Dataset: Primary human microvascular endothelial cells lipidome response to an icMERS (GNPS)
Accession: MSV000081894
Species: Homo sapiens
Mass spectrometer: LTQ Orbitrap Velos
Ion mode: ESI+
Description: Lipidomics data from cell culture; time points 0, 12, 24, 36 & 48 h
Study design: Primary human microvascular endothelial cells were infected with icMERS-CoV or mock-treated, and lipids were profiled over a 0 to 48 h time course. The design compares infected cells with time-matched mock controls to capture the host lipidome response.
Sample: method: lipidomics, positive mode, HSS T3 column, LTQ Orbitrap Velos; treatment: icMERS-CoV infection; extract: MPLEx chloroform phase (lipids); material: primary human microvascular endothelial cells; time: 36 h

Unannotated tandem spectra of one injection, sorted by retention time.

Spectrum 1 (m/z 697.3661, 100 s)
major [> 50 %]:
323.3791, 680.5399, 679.0143
moderate [15–50 %]:
340.1141, 611.4027, 512.4630, 567.2842, 679.8909, 609.2718, 507.2328
minor [≤ 15 %]:
353.0027, 637.2304, 561.2043, 553.5242, 509.0835, 595.6877, 324.1123, 469.5340, 501.1822, 688.5100, 181.1399, 613.1172, 167.1775, 310.2129, 453.1162, 667.8481, 369.7406, 581.0174, 270.8805, 341.1889, 351.1266, 326.8158, 652.9920, 677.9285, 665.6151, 237.2404

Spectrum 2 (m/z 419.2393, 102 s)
major [> 50 %]:
401.2239, 402.2577
moderate [15–50 %]:
321.0771, 265.2574, 374.6859, 275.2428, 381.9764, 302.9099, 356.9688
minor [≤ 15 %]:
126.9530, 383.0984, 359.0325, 384.3874, 216.1494, 375.3653, 361.1357, 314.3203, 363.2481, 233.1765, 281.9029, 165.0590, 406.0831, 245.0825, 279.1976, 340.6600, 108.9693, 149.1229, 317.3940, 315.1751, 396.7497, 293.0894, 251.2327, 125.1560, 97.1277, 335.2697, 368.3675

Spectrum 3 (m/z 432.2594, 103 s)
major [> 50 %]:
415.3250, 416.3397
moderate [15–50 %]:
372.9282, 320.9602, 307.2070, 211.1237, 313.1194
minor [≤ 15 %]:
355.3082, 345.2372, 303.2341, 271.2035, 357.4102, 348.1068, 398.2053, 388.3925, 343.2928, 346.9253, 123.0858, 358.8930, 163.2025, 290.0326, 387.4671, 285.2288, 371.3408, 335.2238, 375.1803, 253.1817, 351.2518, 299.0104, 309.3736, 152.1109, 85.0104, 282.3143, 326.9912, 247.1915, 382.3479

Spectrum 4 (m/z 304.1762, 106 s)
major [> 50 %]:
287.2011
moderate [15–50 %]:
286.1588, 269.0949
minor [≤ 15 %]:
113.1054, 241.2004, 251.0196, 247.1082, 153.1332, 213.1787, 127.1228, 259.2071, 185.1300, 101.1276, 157.0305, 227.0776, 99.0768, 173.2048, 211.0810, 167.1193, 139.0923, 202.1324, 220.1742, 191.0177, 141.1058, 229.1903, 147.0912, 136.0898, 150.9539, 288.1176, 242.1723, 159.1213, 223.0219, 189.0746, 260.9357, 93.0739, 142.1206

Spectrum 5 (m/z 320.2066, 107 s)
major [> 50 %]:
303.1484
moderate [15–50 %]:
285.2931, 157.1827, 169.0809
minor [≤ 15 %]:
278.8907, 158.9790, 123.1185, 253.2438, 261.1564, 243.2504, 257.1747, 275.1396, 227.2192, 263.1594, 277.1639, 155.1693, 246.1836, 113.1174, 125.0309, 225.2563, 221.2072, 109.1233, 101.0931, 164.2153, 102.1278, 208.2267, 177.1164, 229.1606, 276.0278, 173.1630, 258.2285, 84.9362, 280.9343, 162.1285, 164.8479, 156.1200

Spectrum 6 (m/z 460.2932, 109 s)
major [> 50 %]:
443.2645, 403.1599, 444.3233
moderate [15–50 %]:
289.2220, 303.3500, 426.4341, 341.1218, 359.3622, 416.4010, 233.1003, 288.2900, 363.1745, 331.0708, 401.1028
minor [≤ 15 %]:
204.8824, 307.2241, 149.1576, 383.9962, 114.0247, 399.2491, 453.4039, 255.1459, 309.2614, 338.7695, 275.2059, 281.2607, 396.8368, 405.3616, 358.4144, 329.1397, 354.9993, 425.7263, 349.1010, 374.4131, 432.0320, 195.2374

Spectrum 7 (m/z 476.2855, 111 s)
major [> 50 %]:
459.2036, 460.2407
moderate [15–50 %]:
416.8819, 379.1234, 442.3279, 418.9457, 414.3214, 461.2660, 357.3497, 153.1643, 415.0272, 376.7657, 156.8918, 125.1652, 403.2193, 297.1288, 350.3680, 433.0337
minor [≤ 15 %]:
233.2188, 381.0516, 265.1898, 257.1963, 389.1702, 404.0725, 180.9737, 213.0973, 419.9403, 123.0579, 322.9667, 417.8753, 342.2841, 217.1246, 441.3519, 426.3621, 269.1898, 355.3916

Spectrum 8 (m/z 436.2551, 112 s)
major [> 50 %]:
419.1947, 418.1365, 391.2210, 401.2511
moderate [15–50 %]:
181.1227, 377.1857, 187.1339, 157.1574, 131.1375, 362.2576, 155.1083, 266.9508, 135.1110
minor [≤ 15 %]:
373.2821, 325.1501, 362.9519, 273.3022, 193.1102, 295.1266, 355.2167, 347.4195, 394.9235, 91.1117, 97.0193, 189.1439, 153.1121, 179.1957, 229.2733, 222.2691, 369.3998, 335.1839, 169.1581, 385.2204, 340.2928, 301.0855, 137.1638

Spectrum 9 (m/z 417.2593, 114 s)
major [> 50 %]:
399.2704, 400.3236
moderate [15–50 %]:
361.2123, 358.9823, 381.6772, 253.2031, 382.3852
minor [≤ 15 %]:
355.3622, 271.2010, 319.1154, 234.9226, 354.2675, 373.1584, 225.0663, 123.0472, 329.3674, 285.2992, 353.2302, 201.2255, 111.0604, 255.0291, 315.0539, 302.8592, 300.9530, 342.1630, 148.9172, 253.9909, 390.7216, 385.3072, 99.0679, 96.9084, 239.3010, 308.1948, 227.0867, 219.1848, 326.1921

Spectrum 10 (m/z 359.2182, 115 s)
major [> 50 %]:
341.2455
moderate [15–50 %]:
271.2612, 298.9463, 315.2679, 284.0988, 342.2444, 221.1908, 127.0261, 267.2426, 213.0719, 233.2332
minor [≤ 15 %]:
301.2072, 324.1958, 255.2412, 155.0939, 305.3758, 163.1859, 282.1938, 303.3459, 189.2165, 323.3391, 169.1375, 273.0992, 313.3072, 321.0088, 285.2267, 291.1574, 231.1896, 136.1513, 138.1113, 181.0972, 129.0399

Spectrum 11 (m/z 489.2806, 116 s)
major [> 50 %]:
471.1617, 472.2689, 444.7761
moderate [15–50 %]:
343.3787, 431.0836, 433.3333, 283.2100, 443.3867, 409.0534, 341.1867, 429.2958, 399.0387, 335.2552, 373.2239, 426.1940, 369.2511, 351.2146, 169.2024, 391.2069, 454.2866, 448.4441, 439.3756, 357.1657, 453.4371, 461.0969, 314.3099, 242.1936, 300.9540, 170.2106, 359.1160, 227.0261, 265.2535, 474.7896, 459.3019
minor [≤ 15 %]:
305.0082, 259.0143

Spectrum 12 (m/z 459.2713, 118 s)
major [> 50 %]:
442.0083, 403.3203
moderate [15–50 %]:
441.0927, 339.2371, 396.0734, 313.0425, 269.2270, 398.8441
minor [≤ 15 %]:
413.1775, 255.0928, 401.8078, 328.6604, 400.9950, 251.0798, 385.2234, 361.1530, 438.4325, 353.1941, 321.3160, 193.1788, 443.1331, 341.0846, 271.1442, 317.3517, 225.1935, 286.2561, 365.3818, 448.2570, 371.2242, 373.3550, 223.0570, 330.3348, 207.7832, 252.9959, 123.9618, 408.2905

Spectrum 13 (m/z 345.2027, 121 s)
major [> 50 %]:
329.1925
moderate [15–50 %]:
301.2369
minor [≤ 15 %]:
311.2526, 295.2604, 288.3051, 283.2520, 302.0789, 123.1135, 287.0581, 302.7466, 270.1920, 141.0164, 169.1601, 165.0252, 235.1767, 316.0735, 330.7811, 171.1998, 226.1819, 134.9463, 138.0874, 327.1931, 227.1018, 183.1473, 170.0950, 180.9966, 166.2063, 192.1610, 286.1196, 265.7757, 145.1072, 254.9092, 133.0238, 252.1383, 328.1096, 274.1841

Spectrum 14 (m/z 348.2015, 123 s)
major [> 50 %]:
331.3114, 330.2936, 313.2646
moderate [15–50 %]:
285.0664, 297.1265, 157.1506, 111.0671, 303.2665, 312.2917, 304.1195
minor [≤ 15 %]:
320.1848, 276.2008, 259.0181, 159.1490, 307.0259, 169.1485, 141.1651, 237.0099, 225.2528, 136.9266, 243.1747, 251.9031, 325.0716, 127.1220, 136.1208, 306.3655, 180.1737, 262.9835, 139.1086, 232.1726, 284.1541, 143.1799, 317.0231, 224.1049

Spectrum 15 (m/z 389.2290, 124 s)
major [> 50 %]:
371.3105
moderate [15–50 %]:
372.2435, 344.3857
minor [≤ 15 %]:
244.2112, 182.1147, 327.2913, 313.9943, 183.1143, 286.7805, 353.2216, 243.1840, 123.0323, 347.3415, 269.2299, 329.0493, 284.1630, 304.9152, 351.7231, 310.3349, 354.3457, 318.9642, 105.1011, 362.1135, 325.2907, 271.0957, 346.1310, 330.9729, 256.0580, 307.9659, 373.2815, 275.2097, 280.3401, 290.7427, 214.2625, 292.3112, 279.2051

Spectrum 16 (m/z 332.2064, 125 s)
major [> 50 %]:
315.2657
moderate [15–50 %]:
287.1555, 297.1771
minor [≤ 15 %]:
255.1162, 269.1586, 274.1948, 127.0303, 143.1110, 237.0195, 169.2166, 267.1490, 304.1606, 131.0849, 113.1309, 123.0528, 97.1251, 206.1575, 199.0363, 261.1705, 235.1021, 184.0668, 185.1118, 272.9400, 171.0888, 257.1852, 205.2563, 279.2688, 290.8960, 105.0943, 318.9270, 203.0598, 99.0497, 174.1764, 215.0923, 292.0992, 271.0459

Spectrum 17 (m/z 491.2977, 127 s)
major [> 50 %]:
474.2176, 473.3110, 403.1980
moderate [15–50 %]:
455.4881, 456.2439, 393.0500, 448.0571, 244.1895, 445.9697, 301.0963, 449.0956, 345.2439, 186.0754, 252.1816, 271.9276, 319.2718, 201.2392, 229.0512
minor [≤ 15 %]:
410.3430, 123.1374, 270.1718, 397.3566, 227.1528, 197.1653, 406.7901, 414.4878, 443.3492, 291.2330, 158.1590, 153.1362, 447.0110, 161.1032, 235.2494, 371.4240, 429.2487, 318.3379

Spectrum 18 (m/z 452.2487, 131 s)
major [> 50 %]:
434.2884, 435.1810
moderate [15–50 %]:
407.3854, 113.0958, 391.9908, 364.2332, 99.0632, 280.7235, 115.0559
minor [≤ 15 %]:
238.2439, 157.1037, 250.8021, 406.4372, 416.3272, 393.1332, 169.2026, 378.4198, 321.2560, 389.7419, 417.2696, 141.0799, 374.8917, 295.1625, 410.2545, 241.0444, 335.2009, 347.3277, 164.1024, 376.4496, 171.1029, 338.1603, 415.7153, 365.0915, 322.1201, 435.8051, 297.3440

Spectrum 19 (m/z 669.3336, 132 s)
major [> 50 %]:
295.2145, 652.3478
moderate [15–50 %]:
651.4102, 650.4612, 423.4401, 340.0250, 571.2622, 437.2883, 661.4727, 539.3019
minor [≤ 15 %]:
611.3175, 613.5768, 538.6743, 484.4713, 352.0663, 467.3960, 368.3814, 367.3806, 319.2711, 441.3633, 616.2142, 257.7427, 369.3642, 563.6025, 581.3159, 410.1749, 523.2699, 379.2685, 439.0466, 389.3945, 195.0837, 551.3196, 608.7552, 476.2634, 579.5273, 631.1393

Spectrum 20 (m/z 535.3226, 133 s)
major [> 50 %]:
519.0604
moderate [15–50 %]:
517.2025, 281.1002, 503.0979, 477.2713, 415.2368
minor [≤ 15 %]:
403.1614, 472.3216, 405.3053, 458.8624, 518.1383, 491.0443, 519.6909, 499.3000, 401.1432, 475.0131, 527.4116, 500.3647, 471.5245, 288.8622, 418.2867, 515.4418, 195.0855, 361.2932, 436.8827, 335.2738, 135.0970, 249.0268, 329.1972, 395.8488, 445.3961, 326.3132, 360.2097, 262.2657, 198.9261, 126.0918

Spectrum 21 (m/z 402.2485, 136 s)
major [> 50 %]:
385.2909
moderate [15–50 %]:
384.4515, 357.1855, 366.4051, 339.2482
minor [≤ 15 %]:
383.6562, 99.1251, 340.2019, 315.0375, 329.0426, 367.2831, 321.1892, 343.2309, 351.2750, 365.3867, 323.1443, 297.2932, 328.1537, 241.1891, 274.1482, 312.2144, 218.0647, 311.1792, 255.0541, 360.9000, 325.2419, 283.2809, 179.9404, 239.2856, 355.3648, 153.0091, 198.1150, 342.2170, 135.1057, 175.0793, 300.8043

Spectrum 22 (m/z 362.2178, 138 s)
major [> 50 %]:
345.2364
moderate [15–50 %]:
317.2742, 99.0876
minor [≤ 15 %]:
139.0885, 215.2271, 157.0584, 327.2408, 232.1521, 307.1712, 113.1081, 181.1695, 115.1069, 225.1364, 230.0333, 101.1342, 319.0638, 247.1649, 257.1078, 320.9346, 143.1644, 117.1296, 227.0926, 121.1082, 313.3677, 245.2878, 332.3446, 287.2017, 317.9686, 107.1143, 282.2864, 275.3363, 345.8509, 272.3330, 264.2579, 285.2992, 262.2388

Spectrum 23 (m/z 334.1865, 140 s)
major [> 50 %]:
317.0894, 316.0518
moderate [15–50 %]:
289.1549, 171.1667, 139.1129, 108.9870, 101.1163, 97.1130, 271.2299
minor [≤ 15 %]:
299.2150, 123.1302, 169.1635, 290.7452, 187.0135, 99.0584, 79.1085, 149.0730, 183.1158, 131.1329, 257.1629, 113.0937, 210.2017, 191.2421, 176.0845, 274.3404, 228.2350, 243.2914, 155.0809, 259.2316, 234.0984, 128.9456, 215.1494, 115.0972, 175.1358, 125.1384, 306.3812

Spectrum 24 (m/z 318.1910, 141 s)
major [> 50 %]:
301.1170
moderate [15–50 %]:
113.0309, 157.1691, 273.2125, 99.1227
minor [≤ 15 %]:
283.1482, 255.1893, 125.1002, 111.0889, 299.9750, 97.1350, 109.0607, 169.1739, 251.2647, 265.3015, 155.1817, 225.2060, 123.1284, 276.7174, 243.1700, 301.7589, 197.1379, 203.0995, 173.1379, 209.2067, 170.9415, 128.9103, 146.9362, 152.9107, 241.0366, 246.0884, 295.1765, 267.1692, 199.1801, 303.1058, 192.1852

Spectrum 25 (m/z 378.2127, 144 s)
major [> 50 %]:
361.3026
moderate [15–50 %]:
335.0125, 317.2392
minor [≤ 15 %]:
155.0964, 305.1552, 362.3846, 277.2206, 334.2094, 225.0871, 319.2289, 255.2986, 343.3246, 344.3571, 294.1207, 279.1148, 320.1683, 269.3057, 219.1584, 99.0764, 187.1625, 349.2559, 351.3639, 223.2392, 315.3670, 100.1306, 203.1727, 323.2161, 139.0599, 127.0943, 207.0165, 263.1078, 321.2527, 162.1067, 299.2785, 235.2279, 245.2697

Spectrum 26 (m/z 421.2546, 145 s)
major [> 50 %]:
403.2399
moderate [15–50 %]:
376.2462, 360.9409, 377.3445, 404.3084
minor [≤ 15 %]:
154.9941, 386.1708, 358.2434, 385.3461, 323.0412, 361.9872, 230.1420, 363.1056, 99.0618, 392.9729, 223.1165, 291.2625, 331.1814, 277.2168, 261.0590, 203.0939, 267.0830, 97.0478, 287.0937, 387.3929, 157.0167, 337.2338, 359.4029, 375.1705, 299.1905, 137.0280, 276.1717, 144.1244, 128.9888, 161.9440, 304.2113

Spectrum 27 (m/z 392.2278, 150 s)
major [> 50 %]:
374.3639, 375.2398
moderate [15–50 %]:
280.2747, 149.1196, 357.2813, 279.3200, 113.1300, 99.1196, 347.2480, 150.0729
minor [≤ 15 %]:
329.2464, 168.1306, 127.1642, 137.1168, 295.2488, 262.2936, 123.1515, 331.3144, 332.3190, 348.3377, 156.9027, 287.1246, 189.2414, 111.0870, 354.3177, 173.1593, 109.1195, 308.2281, 213.0552, 333.2184, 351.1825, 373.3732, 195.0386, 114.1231, 169.0125, 341.2638

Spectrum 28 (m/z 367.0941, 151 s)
major [> 50 %]:
308.9962
moderate [15–50 %]:
340.0753, 349.2018
minor [≤ 15 %]:
307.2542, 269.2287, 308.1573, 323.0339, 293.2165, 324.9346, 321.1742, 265.2481, 261.2306, 237.2479, 279.1379, 137.0444, 155.0953, 267.2165, 167.1248, 193.0197, 309.9044, 197.1506, 247.2235, 249.2789, 340.6803, 240.1877, 159.0222, 285.3232, 189.1552, 185.1633, 190.0927, 349.8412, 289.2132, 203.0721, 198.1909, 194.1575, 214.9708

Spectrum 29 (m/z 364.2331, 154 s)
major [> 50 %]:
347.2248
moderate [15–50 %]:
217.1869, 346.2196, 169.2150, 308.2327, 305.1584, 249.0355, 101.1291, 282.2475, 287.9415, 159.0338
minor [≤ 15 %]:
329.2271, 229.2649, 141.0980, 146.1135, 126.9616, 243.1025, 311.2873, 221.2150, 129.1192, 250.7679, 149.1220, 255.0678, 168.1746, 259.2394, 347.8842, 278.2696, 291.9511, 319.2965, 355.8107, 313.2842, 117.0984, 273.0168, 203.2405, 215.1905

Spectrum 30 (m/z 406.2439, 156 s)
major [> 50 %]:
389.2719
moderate [15–50 %]:
371.3233, 276.1741, 343.2439, 99.1320, 388.2760, 233.1560
minor [≤ 15 %]:
345.0886, 353.3043, 370.4088, 361.3257, 219.1763, 97.0787, 157.0714, 165.0300, 121.0733, 360.2841, 222.1743, 400.3290, 322.1912, 230.9788, 308.3062, 311.3127, 138.1672, 315.2036, 123.0840, 330.2315, 239.2701, 257.2753, 390.0656, 201.1017, 304.3647, 174.0549, 305.1794, 169.1560, 109.1346
